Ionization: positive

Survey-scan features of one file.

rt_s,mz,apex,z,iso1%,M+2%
886,543.192,1.9e1,-,-,-
886,582.599,1.1e1,-,-,-
886,154.971,8.1e0,-,-,-
886,650.647,8.1e0,-,-,-
886,536.522,1.3e1,-,-,-
886,494.452,1.2e1,-,-,-
886,113.962,9.4e0,-,-,-
886,146.980,9.1e0,-,-,-
888,182.966,4.0e1,-,-,-
888,337.272,1.9e1,-,-,-
888,518.463,1.1e1,-,-,-
888,140.995,5.1e1,-,-,-
889,141.988,3.6e1,-,-,-
889,542.200,1.9e1,-,-,-
889,608.602,1.3e1,-,-,-
889,470.449,1.0e1,-,-,-
889,270.101,3.7e1,-,-,-
889,482.463,1.6e1,-,-,-
889,685.123,1.4e1,-,-,-
889,574.518,1.1e1,-,-,-
890,512.525,1.1e1,-,-,-
891,541.194,5.3e1,-,-,-
891,283.288,3.6e1,-,-,-
891,506.249,2.1e1,-,-,-
891,188.971,9.1e0,-,-,-
891,507.266,4.2e1,-,-,-
891,467.276,3.1e1,-,-,-
891,483.284,2.0e1,-,-,-
891,291.610,1.4e1,-,-,-
891,156.993,9.2e0,-,-,-
891,273.173,8.1e0,-,-,-
892,138.977,2.2e1,-,-,-
892,158.966,1.8e1,-,-,-
892,576.541,1.8e1,-,-,-
892,101.510,1.5e1,-,-,-
892,352.190,2.3e1,-,-,-
892,580.568,1.9e1,-,-,-
892,552.555,1.3e1,-,-,-
892,183.962,8.1e0,-,-,-
893,145.955,3.5e1,-,-,-
